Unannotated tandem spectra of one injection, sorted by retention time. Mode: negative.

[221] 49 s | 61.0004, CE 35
60.992(100%)

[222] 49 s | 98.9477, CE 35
98.948(100%)
82.953(2%)
63.890(1%)

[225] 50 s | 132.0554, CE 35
91.029(100%)
132.056(99%)
67.029(79%)
105.044(37%)
81.044(18%)
65.013(13%)
93.000(11%)
77.013(9%)
50.915(6%)
78.972(6%)
83.903(6%)
79.110(5%)
112.950(5%)
85.973(5%)

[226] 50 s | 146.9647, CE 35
61.987(100%)
119.024(6%)
105.045(6%)
120.055(3%)
91.029(3%)
106.040(3%)
82.040(2%)
90.889(2%)

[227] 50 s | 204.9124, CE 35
204.913(100%)
56.995(73%)
59.984(14%)
189.128(6%)
72.968(6%)

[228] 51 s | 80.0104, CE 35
61.969(100%)
64.910(83%)
53.598(75%)
60.775(72%)

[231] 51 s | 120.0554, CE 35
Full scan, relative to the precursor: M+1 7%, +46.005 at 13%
120.056(100%)
79.029(4%)
61.987(4%)
65.013(3%)
65.997(3%)
73.956(2%)
79.085(2%)
56.021(2%)

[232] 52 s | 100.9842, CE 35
56.995(100%)
60.992(52%)
74.993(25%)
58.029(20%)
93.002(10%)

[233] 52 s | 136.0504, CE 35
136.051(100%)
118.040(51%)
63.961(51%)
66.034(47%)
64.969(42%)
65.997(41%)
95.974(36%)

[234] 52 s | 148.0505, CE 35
146.097(100%)
148.051(92%)
92.049(62%)
106.040(60%)
65.013(40%)
65.997(22%)
112.889(22%)
88.037(21%)
60.923(18%)

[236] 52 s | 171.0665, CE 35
171.067(100%)
96.959(70%)
65.013(44%)
144.056(40%)
127.075(36%)
89.013(35%)
105.045(31%)
127.112(16%)
130.040(14%)
81.044(14%)
98.074(10%)
141.849(10%)
53.005(8%)

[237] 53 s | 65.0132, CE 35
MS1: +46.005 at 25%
65.013(100%)
55.893(1%)

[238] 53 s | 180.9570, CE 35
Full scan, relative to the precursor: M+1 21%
74.993(100%)
140.964(51%)
158.975(16%)
80.916(3%)
158.197(2%)
95.975(2%)
92.987(2%)
130.933(2%)
69.000(2%)

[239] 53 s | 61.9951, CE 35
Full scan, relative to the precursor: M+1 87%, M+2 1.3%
61.987(100%)
61.995(47%)
60.992(1%)

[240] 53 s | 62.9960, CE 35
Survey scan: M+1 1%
62.996(100%)

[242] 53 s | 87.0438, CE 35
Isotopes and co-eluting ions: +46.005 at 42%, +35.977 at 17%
87.044(100%)
64.087(5%)
64.096(4%)
54.071(4%)

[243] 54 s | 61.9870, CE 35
61.987(100%)
61.995(49%)
60.992(1%)

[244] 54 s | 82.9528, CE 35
82.953(100%)
66.958(5%)

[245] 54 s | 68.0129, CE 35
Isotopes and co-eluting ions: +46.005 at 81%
68.013(100%)
50.002(39%)
65.997(3%)
54.901(2%)
61.186(2%)
65.444(2%)
55.639(2%)
66.371(1%)

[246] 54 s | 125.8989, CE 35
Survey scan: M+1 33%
125.899(100%)
72.118(2%)
119.913(2%)
53.283(2%)
63.594(2%)
90.581(2%)
85.885(2%)
55.491(2%)
90.361(2%)

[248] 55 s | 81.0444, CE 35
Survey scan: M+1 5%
81.045(100%)
65.013(19%)
64.018(6%)
66.898(1%)

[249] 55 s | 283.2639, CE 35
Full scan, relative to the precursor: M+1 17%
283.264(100%)
217.999(1%)

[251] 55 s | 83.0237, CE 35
83.024(100%)
66.958(30%)

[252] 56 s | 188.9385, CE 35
188.939(100%)
56.995(88%)
59.984(16%)
82.953(5%)
162.959(4%)
147.067(3%)

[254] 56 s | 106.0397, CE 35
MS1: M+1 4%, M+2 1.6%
106.040(100%)
65.013(14%)
64.018(11%)
79.029(1%)
74.965(1%)
80.056(1%)

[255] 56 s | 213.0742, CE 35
213.078(100%)
64.969(20%)
149.115(12%)
63.961(10%)
147.100(7%)
142.004(4%)
93.053(3%)
141.000(3%)
92.049(3%)
136.043(2%)
157.015(2%)
156.011(2%)
148.112(2%)
65.968(1%)
137.046(1%)
146.097(1%)
66.965(1%)

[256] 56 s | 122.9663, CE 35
81.045(100%)
56.995(75%)
82.028(30%)
59.984(23%)
58.029(15%)
64.018(14%)
75.994(10%)
82.953(10%)
90.992(9%)
60.961(9%)

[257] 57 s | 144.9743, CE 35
118.040(100%)
100.925(20%)
99.080(18%)
131.846(13%)

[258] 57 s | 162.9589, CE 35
56.995(100%)
122.966(38%)
140.977(27%)
121.051(18%)
162.959(8%)
82.040(4%)
136.050(4%)
120.055(3%)
120.043(2%)
61.987(2%)

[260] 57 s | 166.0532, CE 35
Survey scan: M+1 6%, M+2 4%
166.053(100%)
79.956(49%)
80.964(4%)

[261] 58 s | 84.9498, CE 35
84.950(100%)
68.955(5%)

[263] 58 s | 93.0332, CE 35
93.033(100%)
73.010(5%)
65.013(3%)
65.038(2%)
65.997(2%)
74.989(1%)
81.005(1%)
66.034(1%)

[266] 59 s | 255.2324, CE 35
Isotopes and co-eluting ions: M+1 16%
255.233(100%)
218.195(1%)

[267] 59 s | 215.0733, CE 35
215.074(100%)
66.965(22%)
149.115(12%)
65.957(11%)
147.100(7%)
144.000(5%)
142.996(5%)
144.008(4%)
93.053(4%)
138.039(3%)
92.049(3%)
159.011(3%)
158.007(2%)
139.042(2%)
114.935(1%)
64.969(1%)
171.019(1%)
81.952(1%)

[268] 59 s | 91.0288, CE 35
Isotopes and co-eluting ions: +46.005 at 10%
91.029(100%)
74.990(23%)
50.002(21%)
64.018(4%)
75.961(4%)
59.966(4%)
59.013(3%)
65.013(2%)
78.918(2%)

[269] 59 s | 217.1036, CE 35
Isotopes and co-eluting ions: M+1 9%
116.933(100%)
76.887(64%)
136.858(59%)
73.924(56%)

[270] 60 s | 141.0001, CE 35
74.993(100%)
63.961(34%)
141.000(27%)
93.033(7%)
112.853(4%)
82.953(4%)
138.035(4%)
120.049(4%)
97.885(4%)

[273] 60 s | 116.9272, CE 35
116.927(100%)
99.924(18%)
90.008(2%)
73.028(2%)
60.992(1%)

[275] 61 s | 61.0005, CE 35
60.992(100%)

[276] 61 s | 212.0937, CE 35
64.969(100%)
148.112(64%)
63.961(49%)
141.000(40%)
146.096(39%)
92.049(27%)
136.043(24%)
156.011(20%)
134.027(4%)
93.033(4%)

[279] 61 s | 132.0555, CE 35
91.029(100%)
132.056(92%)
67.029(73%)
105.045(31%)
81.045(15%)
77.013(14%)
64.018(12%)
93.000(12%)
65.013(10%)
124.937(7%)
78.923(7%)
98.034(6%)

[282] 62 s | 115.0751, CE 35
115.075(100%)
97.930(13%)
73.040(12%)
71.013(9%)
71.049(8%)
74.992(7%)
96.083(6%)
95.914(5%)

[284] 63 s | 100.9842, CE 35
56.995(100%)
60.992(35%)
74.992(27%)
58.029(22%)
84.950(18%)
72.892(10%)

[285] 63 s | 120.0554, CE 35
120.055(100%)
79.029(6%)
61.987(5%)
65.997(3%)
118.023(2%)
65.013(2%)
79.061(2%)

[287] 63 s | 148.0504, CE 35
146.097(100%)
148.051(96%)
92.049(66%)
106.040(43%)
65.013(28%)
145.061(21%)
75.046(19%)
86.060(19%)

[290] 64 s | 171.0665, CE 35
171.067(100%)
96.959(58%)
144.056(37%)
65.013(35%)
89.013(26%)
105.045(25%)
130.040(25%)
127.075(16%)
127.112(11%)
76.050(8%)
60.053(8%)
69.101(8%)
55.999(8%)
101.060(7%)
52.002(7%)

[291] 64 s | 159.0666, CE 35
78.918(100%)
159.066(34%)
118.941(31%)
65.013(24%)
132.055(19%)
106.040(14%)
93.052(14%)
118.040(13%)
74.992(11%)
61.987(10%)
136.951(9%)
119.047(8%)
115.075(8%)
91.029(5%)
76.990(5%)
144.043(5%)
92.987(4%)
76.926(4%)

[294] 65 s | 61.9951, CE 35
61.987(100%)
61.995(52%)
60.992(1%)

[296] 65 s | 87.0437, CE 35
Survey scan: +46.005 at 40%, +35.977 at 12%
87.044(100%)
72.693(4%)
66.769(4%)
61.526(4%)
61.484(4%)

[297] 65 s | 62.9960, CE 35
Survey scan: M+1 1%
62.996(100%)

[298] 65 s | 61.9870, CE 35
61.987(100%)
61.995(52%)
60.992(1%)

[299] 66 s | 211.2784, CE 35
64.969(100%)
148.112(56%)
63.961(53%)
141.000(38%)
146.096(35%)
92.049(30%)
136.043(22%)
156.011(17%)
93.033(4%)
134.027(4%)
91.980(2%)
79.956(2%)

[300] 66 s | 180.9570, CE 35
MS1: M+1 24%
74.993(100%)
140.964(48%)
158.975(12%)
180.957(6%)
106.888(2%)
74.961(2%)
96.008(2%)

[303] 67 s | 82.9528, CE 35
82.953(100%)
66.958(5%)

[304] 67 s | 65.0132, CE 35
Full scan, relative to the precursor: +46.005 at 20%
65.013(100%)
58.957(1%)

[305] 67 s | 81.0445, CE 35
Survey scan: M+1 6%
81.045(100%)
65.013(19%)
64.018(5%)
79.097(1%)

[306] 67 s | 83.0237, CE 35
83.024(100%)
66.958(34%)

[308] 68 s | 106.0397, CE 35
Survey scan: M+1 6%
106.040(100%)
65.013(18%)
64.018(9%)
83.932(2%)

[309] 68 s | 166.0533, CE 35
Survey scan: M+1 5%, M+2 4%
166.053(100%)
79.956(48%)
80.964(4%)

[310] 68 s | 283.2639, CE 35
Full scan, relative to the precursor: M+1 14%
283.264(100%)
218.258(1%)

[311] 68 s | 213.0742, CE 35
213.078(100%)
64.969(20%)
149.115(11%)
63.961(10%)
147.100(7%)
142.004(5%)
93.053(3%)
141.000(3%)
136.043(3%)
92.049(2%)
157.015(2%)
137.046(2%)
156.011(2%)
148.112(1%)
65.968(1%)
66.965(1%)
146.096(1%)

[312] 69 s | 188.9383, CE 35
188.939(100%)
56.995(88%)
59.984(15%)
82.953(5%)
162.959(4%)
147.067(3%)

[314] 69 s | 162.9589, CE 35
56.995(100%)
122.966(40%)
140.977(32%)
121.051(18%)
162.959(9%)
136.051(4%)
82.040(4%)
61.987(3%)

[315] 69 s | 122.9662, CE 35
81.045(100%)
56.995(46%)
82.028(34%)
59.984(27%)
58.029(17%)
64.018(15%)
96.044(11%)
65.013(10%)
82.953(8%)
55.958(7%)
82.047(7%)

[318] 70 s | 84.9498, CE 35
84.950(100%)
68.955(5%)

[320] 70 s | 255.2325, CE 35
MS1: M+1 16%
255.233(100%)
218.198(1%)

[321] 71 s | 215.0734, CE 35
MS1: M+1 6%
215.074(100%)
66.965(20%)
149.116(12%)
65.957(11%)
147.100(8%)
144.000(5%)
144.008(5%)
92.049(3%)
142.997(3%)
93.053(3%)
159.011(2%)
138.038(2%)
139.042(2%)
158.007(1%)
114.935(1%)
94.037(1%)
171.019(1%)
81.952(1%)

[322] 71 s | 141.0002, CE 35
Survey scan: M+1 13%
74.993(100%)
141.001(23%)
63.961(22%)
125.020(4%)
76.911(4%)
116.139(4%)
50.057(3%)

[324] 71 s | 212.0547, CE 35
64.969(100%)
148.112(61%)
63.961(46%)
141.000(40%)
146.096(38%)
92.049(25%)
136.043(22%)
156.011(19%)
134.027(4%)
93.033(3%)
91.980(2%)

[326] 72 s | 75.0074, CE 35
75.008(100%)
59.966(13%)
52.642(4%)
59.968(3%)
72.882(3%)
50.158(3%)
54.600(3%)

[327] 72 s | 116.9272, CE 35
116.927(100%)
99.925(20%)
90.008(2%)
73.028(2%)
56.013(1%)
95.116(1%)

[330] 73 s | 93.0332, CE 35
93.033(100%)
73.010(4%)
65.013(3%)
65.997(2%)
65.038(2%)
74.989(2%)

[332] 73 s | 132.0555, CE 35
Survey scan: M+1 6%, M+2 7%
91.029(100%)
132.056(90%)
67.029(77%)
105.045(44%)
65.013(26%)
81.044(23%)
93.000(16%)
77.013(13%)
66.909(8%)
74.989(7%)
109.945(7%)
59.888(7%)

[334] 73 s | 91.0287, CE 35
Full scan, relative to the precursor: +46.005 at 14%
91.029(100%)
50.002(25%)
74.989(17%)
64.018(6%)
75.961(3%)
59.966(2%)
65.013(2%)
64.006(1%)

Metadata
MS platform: Q Exactive
Run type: pooled QC
Method: HILIC negative mode DDA
This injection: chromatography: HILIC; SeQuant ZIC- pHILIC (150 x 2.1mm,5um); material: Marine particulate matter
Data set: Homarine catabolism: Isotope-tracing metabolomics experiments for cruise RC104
